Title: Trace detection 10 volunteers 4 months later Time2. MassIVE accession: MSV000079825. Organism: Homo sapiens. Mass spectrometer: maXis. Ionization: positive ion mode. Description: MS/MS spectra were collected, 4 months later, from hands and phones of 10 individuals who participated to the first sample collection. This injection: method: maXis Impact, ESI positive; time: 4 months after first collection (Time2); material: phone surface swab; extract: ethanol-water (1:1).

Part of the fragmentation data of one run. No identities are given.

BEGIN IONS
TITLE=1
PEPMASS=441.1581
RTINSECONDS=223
99.0925 12
139.0739 14
162.0741 13
167.0696 11
175.0690 11
178.0652 11
178.9986 13
192.0903 12
197.0873 13
206.1608 11
209.0743 12
221.1606 11
225.1073 11
239.1374 12
245.1196 11
246.1520 12
251.0975 11
253.1532 14
262.0568 12
271.1618 11
291.1206 12
321.1555 10
323.1165 14
374.1204 13
379.0755 11
395.1421 10
396.1976 10
396.6533 13
400.2166 12
415.1605 15
421.2029 23
421.2880 13
424.2171 12
426.1896 14
439.2626 66
441.1545 100
END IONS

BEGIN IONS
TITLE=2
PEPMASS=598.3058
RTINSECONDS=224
123.0866 13
155.0996 13
163.0841 12
167.0692 15
177.0548 12
179.0678 17
184.0737 65
185.0824 18
206.0968 15
230.0895 12
241.1506 12
285.1378 13
293.1019 13
296.1061 12
307.0931 11
329.0931 12
331.0239 13
339.1442 13
339.1845 13
363.2034 12
366.1717 11
392.6759 12
437.2528 19
456.1614 13
466.2178 12
499.1594 12
500.2251 14
518.7792 12
562.2026 11
567.6234 11
579.3407 11
581.2844 13
595.3307 26
595.3708 25
596.4146 11
598.3036 100
END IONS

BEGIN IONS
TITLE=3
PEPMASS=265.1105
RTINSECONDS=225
99.0826 30
121.0651 27
133.1030 24
135.0595 30
145.0202 19
154.9907 27
165.0189 24
165.9688 20
173.0616 96
174.0646 100
178.0902 19
178.1530 19
178.8177 20
190.0619 69
190.1095 23
193.0932 21
203.0787 26
205.0891 65
206.0894 45
209.0860 26
217.0818 39
218.0907 24
218.1295 28
219.1064 22
221.0423 28
223.0947 22
228.0795 24
234.0979 25
235.1022 29
246.0678 22
247.1371 19
249.1420 25
253.0757 19
255.1092 20
256.1243 22
265.1071 43
END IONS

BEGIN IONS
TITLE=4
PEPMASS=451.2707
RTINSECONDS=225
87.0452 9
89.0508 8
91.0565 8
133.0837 8
152.0833 8
163.1096 14
165.0905 8
166.0996 8
169.0882 9
177.0576 8
179.0786 8
181.0518 8
184.1178 8
207.0621 8
228.0865 8
245.1364 8
245.1602 9
251.0977 8
251.1255 20
265.1021 8
267.1525 12
273.0792 8
293.1302 8
325.1591 8
333.1712 16
335.1845 20
366.0386 8
377.1949 8
418.2687 8
423.7159 8
424.6751 10
433.2654 15
435.2849 9
448.9727 9
449.2527 49
451.2655 100
END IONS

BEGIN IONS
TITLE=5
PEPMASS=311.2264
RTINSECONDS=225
91.0527 44
93.0673 47
99.0866 55
119.0849 43
125.0984 84
127.0744 44
134.1036 43
151.0786 45
155.1080 46
161.0920 45
163.1452 49
165.1289 52
167.0711 46
169.0882 54
175.1443 45
178.0786 43
179.0425 49
183.1523 68
191.0822 50
211.1662 76
212.1707 70
223.0768 45
229.1066 45
239.0937 46
246.1147 46
247.0714 100
250.0770 47
275.2211 82
278.1077 46
291.2666 46
293.1427 54
293.2145 74
295.1928 57
301.1135 49
309.1456 59
311.2224 64
END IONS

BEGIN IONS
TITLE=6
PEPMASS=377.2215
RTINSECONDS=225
99.0509 41
107.0458 41
123.0417 45
125.0609 42
125.0954 50
137.0983 50
143.0704 41
153.0518 42
161.0598 47
167.1040 44
175.1507 41
184.1286 43
191.0723 45
207.1337 41
208.0742 42
211.1660 44
213.1313 44
217.1473 55
227.0687 41
229.0463 42
231.1390 47
243.0489 47
246.0460 54
246.0991 46
295.1397 57
313.1388 45
321.2092 43
339.2580 42
341.1898 100
341.2158 82
347.1411 45
350.1281 52
359.2028 64
367.0826 43
375.1703 76
375.2613 50
END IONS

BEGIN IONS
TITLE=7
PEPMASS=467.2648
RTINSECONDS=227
107.0499 23
109.1044 24
124.0505 26
135.0832 23
137.0582 23
163.0823 23
167.1096 23
171.1155 23
183.0662 22
183.1030 28
196.9981 22
199.0397 23
202.1176 22
208.0571 23
208.1030 22
217.1422 36
226.0592 23
232.1228 22
251.1250 34
252.1585 22
319.1118 23
321.1629 26
326.0965 23
349.1592 23
377.2042 23
394.1407 23
405.2373 24
407.2079 23
410.2244 23
437.2055 22
449.2654 30
451.1599 27
464.2242 30
464.5567 22
465.2433 100
465.2805 99
END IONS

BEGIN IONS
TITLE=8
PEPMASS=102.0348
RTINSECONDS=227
78.8741 24
79.0181 100
80.0343 27
84.9614 18
88.0240 79
89.0208 24
90.8990 4
91.0285 28
97.0313 29
END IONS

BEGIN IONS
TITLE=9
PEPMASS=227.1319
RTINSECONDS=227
93.0694 5
95.0834 9
97.0291 4
97.0655 5
107.0849 5
109.1005 5
119.0873 8
121.0695 5
131.0855 4
133.1041 9
135.1178 13
139.1128 4
140.1227 5
141.0525 4
143.9556 4
145.1052 4
147.0824 5
155.0704 4
162.0109 4
163.1135 31
164.0616 5
164.1142 7
165.0752 6
173.1326 5
181.1225 6
182.1245 4
193.1012 5
205.0936 4
207.9192 6
209.0802 6
209.1184 42
209.1536 5
212.1881 5
217.0894 11
218.0992 4
227.1294 100
END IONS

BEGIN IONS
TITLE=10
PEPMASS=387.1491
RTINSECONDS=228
107.0517 14
124.0549 21
167.0696 30
191.0766 16
195.0882 15
203.0802 14
234.0723 19
235.0748 23
235.1023 16
259.0759 16
263.0889 15
264.0781 20
265.1427 18
277.0842 19
277.1287 15
279.1055 16
287.0698 15
293.2911 14
298.0802 16
305.0804 30
319.0959 17
321.0815 14
325.1124 17
329.1343 14
336.0945 19
337.1082 74
339.1252 22
351.1258 50
352.1304 23
357.1265 28
358.1451 15
369.1336 100
370.1495 23
385.2234 24
385.2332 20
387.1500 37
END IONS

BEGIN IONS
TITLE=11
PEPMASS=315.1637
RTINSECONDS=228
99.0767 11
105.0664 21
107.0501 94
108.0518 11
122.1097 11
133.0648 100
134.0691 13
143.0663 12
149.0611 16
150.0603 11
150.1042 11
159.0857 11
160.0863 11
167.1065 11
169.1219 11
173.0945 12
177.0971 25
178.0945 12
211.0705 15
212.0977 12
217.1099 12
235.1257 11
238.1100 11
244.0818 11
248.0981 13
252.1015 12
257.0775 12
277.1292 13
278.1246 13
280.0760 14
295.1875 16
295.6749 13
297.1495 40
298.1664 15
298.2093 11
308.1614 13
END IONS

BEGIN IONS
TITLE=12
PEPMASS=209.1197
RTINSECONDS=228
91.0527 34
93.0707 39
95.0832 43
98.9757 25
107.0848 29
119.0936 27
121.0673 28
122.0679 30
125.9931 31
130.0077 25
133.1098 28
135.0780 31
135.1208 31
137.0908 34
139.1115 60
141.0265 26
144.0583 40
149.0577 42
149.0940 35
155.0873 27
162.1046 36
163.1127 100
165.0931 48
173.0918 33
175.1692 38
177.0590 34
178.0680 36
181.0816 25
181.1234 55
182.0953 34
187.1085 32
191.1344 39
192.1014 34
199.0818 30
200.0686 30
205.0651 27
END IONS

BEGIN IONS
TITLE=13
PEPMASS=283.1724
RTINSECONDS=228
107.0493 100
108.0474 23
109.1043 25
117.0586 27
125.0700 22
125.0962 22
141.0903 21
163.1528 25
166.1868 21
167.1014 21
179.1025 23
183.1065 20
189.1366 48
190.1315 21
193.1095 30
201.0918 24
205.1157 29
207.1394 41
213.0413 24
215.0299 24
217.1245 30
219.1350 26
235.1038 26
236.0966 23
239.0691 28
247.1648 24
249.1431 20
251.0567 28
251.1261 25
260.0761 24
264.0000 21
265.2659 27
267.1557 26
273.1318 22
279.1042 22
283.1687 26
END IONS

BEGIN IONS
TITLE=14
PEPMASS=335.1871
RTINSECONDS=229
125.0944 4
131.0900 4
149.0966 4
151.1152 4
152.1028 4
153.0936 4
155.1021 4
159.1333 4
167.0716 6
167.0910 3
167.1425 4
176.0341 4
178.0280 4
189.0982 4
206.0894 3
225.0904 4
239.1151 4
247.1334 4
247.1929 4
250.0831 5
250.1177 5
253.1738 4
258.0995 4
260.0952 4
261.1201 4
263.0630 4
266.0670 5
270.1501 4
272.0962 4
279.1972 4
291.1476 4
295.8562 3
301.1810 4
317.2266 3
318.2234 4
335.1837 100
END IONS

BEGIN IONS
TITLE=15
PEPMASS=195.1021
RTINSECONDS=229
81.0308 13
81.0738 8
89.0639 15
109.0420 9
119.0089 13
125.0988 10
128.0228 6
128.8371 9
132.9835 13
133.0661 7
133.1029 12
151.0468 6
154.1246 12
155.9683 6
157.0140 8
158.0181 7
162.0665 10
163.1044 9
169.0053 10
169.9899 11
176.0790 13
177.0522 9
177.0883 23
190.1369 1
195.1018 100
END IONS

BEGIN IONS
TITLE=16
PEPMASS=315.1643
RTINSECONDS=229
86.0989 14
95.0495 14
107.0493 100
108.0509 15
109.0690 12
113.0941 13
115.0411 17
125.0632 16
126.1025 12
133.0689 32
135.9676 13
136.0488 16
149.0624 28
167.0704 13
168.0623 12
191.1047 32
193.1288 14
194.1008 14
204.0688 14
205.1591 13
211.0676 13
213.1267 12
221.1488 15
227.0926 15
228.0984 12
235.1647 25
250.0453 12
253.0870 12
260.1755 12
263.1727 15
267.2044 15
282.1246 16
290.0891 19
295.2506 16
297.1572 18
303.1024 13
END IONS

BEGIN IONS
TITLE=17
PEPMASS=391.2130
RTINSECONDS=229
113.1364 10
121.1022 9
123.0394 10
129.0563 11
144.1084 11
147.0813 11
167.0704 13
169.1002 9
181.0467 10
201.0437 12
201.1651 9
209.0772 11
215.1115 13
218.0844 9
226.1100 9
237.1128 9
251.1240 15
252.1345 9
254.1310 12
254.1849 10
262.1245 10
267.1328 10
275.1087 13
293.1444 11
309.7879 9
320.2431 10
339.1082 9
343.0956 14
351.0782 10
353.1111 12
363.1769 9
369.6607 12
370.1164 9
379.0980 10
389.1910 23
391.2082 100
END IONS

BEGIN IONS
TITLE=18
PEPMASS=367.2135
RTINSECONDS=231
99.0790 19
107.0871 17
117.0563 16
121.1000 15
127.1079 15
137.0967 16
147.1150 16
165.0852 16
175.0742 16
177.0896 17
177.9881 15
179.1183 17
181.0534 18
191.0682 15
195.1004 100
196.1005 23
197.0962 16
205.1219 15
217.0950 18
221.1516 15
223.0944 15
237.1801 15
247.0582 16
251.1321 15
261.1264 15
265.1522 17
282.1545 20
293.2035 16
294.0888 16
309.1409 16
325.0295 16
326.0924 16
327.0995 17
346.0693 17
365.1499 17
365.1964 73
END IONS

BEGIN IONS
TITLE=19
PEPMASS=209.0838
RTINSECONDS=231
75.0437 31
84.9613 36
99.0429 33
121.0671 31
125.9863 30
131.0785 33
133.1028 44
139.0826 43
144.0008 27
148.0507 36
148.9092 26
149.0612 69
149.1060 28
155.0723 29
163.1094 29
165.0085 32
165.0545 31
167.0703 33
168.0235 35
169.0208 25
171.0449 34
177.0537 71
178.0571 41
181.0911 43
182.0951 25
183.0848 40
184.1014 39
185.0234 27
186.1105 43
188.0923 30
191.1507 34
193.1149 31
194.7667 26
199.0956 38
205.0905 37
209.0828 100
END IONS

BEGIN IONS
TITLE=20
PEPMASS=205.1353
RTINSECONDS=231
109.1022 94
117.0886 18
119.0826 81
121.0431 82
128.9861 74
135.1079 100
147.1295 79
153.0615 65
154.0183 97
155.0648 53
158.0480 75
163.1171 61
175.0926 83
178.1220 79
185.0532 24
187.0266 74
190.1285 86
193.1005 85
194.0868 74
195.0918 93
197.1459 25
199.9755 33
202.0353 60
202.0975 85
END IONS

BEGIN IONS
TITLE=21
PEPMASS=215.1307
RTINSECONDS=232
95.0863 20
105.0708 46
107.0848 45
108.0839 20
109.0648 15
109.1027 45
123.0805 43
123.1213 28
125.1388 24
127.0788 28
132.8986 25
133.1011 100
134.1173 22
135.1218 21
136.1091 15
144.0892 22
151.0758 33
151.1111 43
152.0796 50
152.1154 17
152.1445 22
159.0705 25
167.0164 17
169.1235 93
171.0892 29
176.0763 22
179.1145 45
187.0947 17
191.1040 23
193.0817 29
196.0883 31
197.1172 82
198.1868 22
198.9496 17
199.0619 17
215.1269 65
END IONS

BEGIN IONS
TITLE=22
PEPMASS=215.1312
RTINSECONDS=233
91.0508 21
97.0997 19
109.1085 18
111.0798 11
117.0715 17
123.0858 19
125.0988 15
128.9794 12
133.0661 11
133.1017 31
137.0977 11
151.0729 36
151.1121 56
152.1151 16
152.9705 22
157.1162 11
162.0792 18
163.0129 14
169.0790 31
169.1225 70
174.1538 11
181.0547 17
185.0844 19
193.0044 11
193.0707 22
197.1180 50
198.1841 17
209.9011 15
215.1303 100
END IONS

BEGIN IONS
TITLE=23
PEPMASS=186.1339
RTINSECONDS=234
86.9115 19
95.0825 20
99.1123 20
101.9659 5
125.0632 18
127.0929 56
136.0558 27
140.8657 8
140.9933 24
141.0926 17
143.9603 19
143.9938 20
145.1009 47
145.9539 24
148.0338 9
149.0963 8
153.0591 12
161.9753 17
163.1143 100
163.9686 15
164.1164 15
165.8636 14
169.1192 9
170.0547 18
172.0799 24
176.0632 27
180.0172 22
181.1262 42
181.9529 15
186.1322 56
END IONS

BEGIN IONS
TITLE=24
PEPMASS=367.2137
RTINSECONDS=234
83.0805 9
85.0604 8
123.0415 9
123.0592 7
127.0832 8
177.0917 9
181.0840 8
185.0748 8
195.0973 7
208.1026 7
211.1339 8
226.0978 9
248.1573 8
252.0727 8
256.1589 8
264.0772 8
267.1568 18
274.0829 7
276.2046 8
281.1041 7
290.1295 8
305.1915 7
307.1974 9
309.2134 8
320.0790 8
321.1003 10
321.1302 12
329.2192 7
336.1342 8
341.1663 10
347.1729 8
349.1980 8
351.1800 12
365.1943 24
365.2304 23
367.2115 100
END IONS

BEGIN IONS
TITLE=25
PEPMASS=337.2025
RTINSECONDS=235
97.0695 11
111.0440 11
123.0437 13
123.0791 12
125.1016 15
133.1051 12
137.0650 10
141.0948 14
150.0589 10
151.1322 10
159.1206 13
165.0903 11
167.0651 11
167.1063 9
174.0801 12
202.1059 10
208.1026 10
209.1145 11
211.0963 11
218.1224 12
223.1359 12
226.0439 11
227.0264 17
267.0838 11
298.1642 11
301.0855 11
308.2133 11
313.1665 12
315.1490 17
317.1802 11
319.1980 12
321.2123 14
323.0984 15
332.1652 10
335.1879 57
337.1996 100
END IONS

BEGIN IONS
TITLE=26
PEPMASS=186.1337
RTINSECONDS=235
85.9603 26
93.0402 28
99.1162 30
100.9634 24
113.1321 28
115.0559 29
116.9766 30
117.9797 28
127.0973 43
128.9657 16
129.0516 14
141.9969 14
143.0090 36
143.9591 53
145.1054 52
161.9651 26
162.9665 31
163.1145 100
164.1217 56
167.9976 30
177.0547 28
181.1269 50
182.1327 22
186.1311 51
END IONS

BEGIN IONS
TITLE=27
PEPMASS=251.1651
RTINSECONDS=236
105.0718 12
115.0196 12
116.9852 12
125.0954 10
132.9603 11
133.1027 10
135.0823 12
137.1278 10
147.1173 12
149.0888 11
159.0854 10
159.1230 12
169.1267 10
170.0545 11
171.1255 10
179.0675 12
181.0544 11
183.0981 10
184.0580 15
185.1017 10
197.0451 11
200.1020 13
203.0944 11
207.1389 12
213.0234 13
220.0813 15
221.0951 11
229.1030 10
230.1133 16
231.0683 15
232.1344 13
233.0936 13
233.1543 11
236.1481 15
239.1055 16
251.1638 100
END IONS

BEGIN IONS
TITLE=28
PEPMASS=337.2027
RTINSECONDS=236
95.0532 5
99.0448 5
119.0831 5
123.0464 5
135.0753 5
139.0361 5
147.1125 5
155.1539 5
163.1118 4
167.0676 4
173.1281 5
185.0936 5
196.1326 6
209.1212 5
227.0352 5
228.0950 5
233.0480 4
236.0808 4
237.0634 4
237.1097 4
244.0920 6
244.1511 5
245.0319 4
251.1618 5
260.1269 5
277.1446 4
281.1122 4
283.0810 4
301.2165 4
306.1552 5
309.2027 4
323.6636 5
335.1327 4
335.1769 9
335.2174 10
337.1989 100
END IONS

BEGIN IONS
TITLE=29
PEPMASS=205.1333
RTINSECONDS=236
111.0439 20
112.0824 40
139.0760 31
139.1112 30
140.0753 39
145.1014 31
156.0625 41
158.1304 42
161.0569 46
164.0459 38
165.0902 35
165.9966 16
167.0367 60
168.0594 57
170.1298 47
175.0819 75
178.1235 67
179.0675 30
182.0600 39
182.0815 51
183.0307 44
186.0587 63
186.1212 38
187.8493 26
188.0703 55
189.1581 46
193.1012 52
195.0388 31
195.0638 37
197.0870 37
201.0208 30
202.1086 45
203.1228 30
205.1314 100
END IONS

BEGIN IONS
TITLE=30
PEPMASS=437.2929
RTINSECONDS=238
97.0663 5
135.0918 4
136.0859 4
155.0847 5
159.1158 4
165.0966 5
177.0257 4
218.1480 5
231.0989 4
235.1315 4
236.7299 4
249.0864 5
251.1291 4
269.0423 4
271.1651 4
275.1460 8
276.1607 4
282.1245 4
291.2019 4
296.1437 4
306.1663 4
335.1428 4
359.7450 4
381.1319 4
392.1309 10
394.1166 5
405.1007 4
410.1295 7
411.9995 4
412.9575 4
417.1945 5
417.2591 6
419.2768 6
421.2834 5
435.2458 41
437.2877 100
END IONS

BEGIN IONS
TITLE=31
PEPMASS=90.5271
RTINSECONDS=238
79.0198 75
88.0228 100
90.5293 55
END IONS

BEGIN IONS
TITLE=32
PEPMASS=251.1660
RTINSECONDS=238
83.0479 15
122.0612 14
123.1123 16
125.1010 14
135.1172 16
137.0744 16
138.0478 20
144.0606 20
151.1114 18
159.1158 19
168.0081 15
168.0726 16
171.0658 16
175.1138 15
184.9883 18
186.0156 15
187.1247 18
190.0655 15
191.0628 15
193.8818 14
198.0748 19
199.2333 16
201.0860 20
212.0836 15
221.0896 14
222.1087 16
223.1361 14
228.0773 17
228.9227 18
230.1106 20
231.1080 41
232.0984 15
233.1550 32
234.1529 13
237.0484 13
251.1638 100
END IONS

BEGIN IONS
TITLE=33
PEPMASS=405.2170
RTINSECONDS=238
105.0679 15
107.0825 12
123.0372 12
123.0804 12
125.0994 43
128.1129 12
133.0661 12
143.0713 18
151.0785 12
155.0872 12
171.0998 16
181.0868 13
189.1082 15
195.0646 12
199.0981 21
213.1127 33
215.0385 13
215.0677 13
217.1109 18
225.1055 12
227.1295 69
243.1219 18
245.1393 30
291.1170 12
307.1558 12
319.1530 17
371.1852 14
385.2288 41
387.1996 100
387.2726 14
388.2092 20
389.2374 12
389.3387 12
395.1564 15
397.1687 12
405.2227 81
END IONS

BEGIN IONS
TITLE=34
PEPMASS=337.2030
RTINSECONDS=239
100.0856 5
109.1023 5
123.0448 4
131.0901 4
135.1173 4
145.0993 4
149.0915 4
155.1071 4
156.9467 4
166.0611 5
167.0733 21
179.0040 5
182.0846 4
183.1038 4
186.9860 5
187.1520 4
190.0903 5
192.1187 4
205.0737 4
223.1364 9
226.1102 4
231.0174 4
257.1636 4
258.1028 4
258.1380 4
264.2167 4
265.1038 5
273.1253 4
274.1096 4
277.0599 4
279.1209 4
285.1446 4
319.1846 9
320.1808 5
335.1832 9
337.2007 100
END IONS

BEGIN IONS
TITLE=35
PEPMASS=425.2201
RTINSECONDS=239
109.0525 10
115.0817 10
123.0837 10
124.0438 9
139.0810 10
143.1068 9
165.0893 10
167.0713 10
167.1014 9
169.0908 9
179.0759 10
193.0836 12
201.0523 11
209.0776 20
221.1198 9
225.1833 11
243.0862 10
248.1044 9
249.1242 12
255.1559 11
297.2066 10
366.0348 12
385.1172 11
386.1177 12
391.1396 9
397.1214 9
405.9787 9
407.1344 9
409.1246 11
409.2131 9
413.6577 9
417.1948 10
423.2034 25
423.2312 45
423.2789 23
425.2181 100
END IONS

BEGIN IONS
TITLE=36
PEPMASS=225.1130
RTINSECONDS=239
95.0861 20
99.0826 12
107.0952 16
121.1286 17
125.0989 11
133.1030 13
138.9989 13
139.1186 12
139.9932 11
144.0010 11
147.0886 17
163.0257 14
176.0474 14
176.9808 12
177.1105 16
179.9185 14
180.0733 17
183.0957 17
184.9867 13
185.0914 15
186.0673 15
189.0927 12
189.1229 13
191.0712 20
192.0793 15
193.0985 21
204.0745 18
204.1030 17
206.0982 18
207.1015 28
211.0301 12
213.0529 14
214.0767 17
215.0999 19
223.0620 12
225.1098 100
END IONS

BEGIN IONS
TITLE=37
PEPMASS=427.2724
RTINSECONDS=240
93.0711 5
117.0974 5
120.0751 5
123.0792 5
125.0966 6
161.0598 5
167.0673 8
176.1424 5
179.0717 6
218.0610 6
219.1438 5
223.1184 6
231.1293 5
255.2046 5
283.1451 5
291.0085 5
309.1998 7
331.1109 6
349.0898 5
355.1172 5
371.0665 5
377.1136 7
385.1171 5
387.1116 5
393.1257 6
404.9887 5
407.2990 5
408.2032 5
410.1194 6
411.2487 5
419.1878 6
424.7488 6
425.1468 5
425.2169 22
425.2665 5
427.2677 100
END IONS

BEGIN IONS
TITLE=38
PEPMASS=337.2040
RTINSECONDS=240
99.0489 10
121.0782 8
135.0802 8
135.1173 7
147.1152 7
151.0150 8
151.0688 7
155.1145 7
167.0685 18
171.0763 8
173.1337 9
177.1317 7
185.0966 8
191.1060 8
191.1537 8
210.1203 7
211.1341 8
223.1303 8
228.1355 8
229.1186 9
237.1160 9
243.0551 7
244.0956 7
253.1802 7
255.0901 9
289.0606 7
305.1606 9
320.2005 9
321.1476 7
321.2377 7
327.1610 11
327.1862 8
335.1419 8
335.1802 18
335.2269 9
337.2010 100
END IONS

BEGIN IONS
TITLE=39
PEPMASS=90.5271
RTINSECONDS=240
79.0195 100
79.7656 16
88.0232 92
88.5263 55
89.0057 45
90.5255 43
END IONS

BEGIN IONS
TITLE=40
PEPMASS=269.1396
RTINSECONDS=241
83.0519 21
86.9004 23
107.0866 19
111.0463 20
113.0899 18
119.0936 18
127.1103 18
144.9698 15
149.1274 20
157.0614 15
159.1158 17
175.0480 16
181.1030 20
183.0876 19
195.0309 15
195.1059 16
195.1365 15
199.0284 14
201.1115 21
204.1456 17
205.1021 19
210.1030 16
211.1255 14
213.0848 15
213.1400 17
223.1184 18
223.1749 19
229.1000 15
229.1939 17
232.1500 18
237.1098 17
238.0949 19
240.0794 16
245.0791 18
248.1200 19
269.1422 100
END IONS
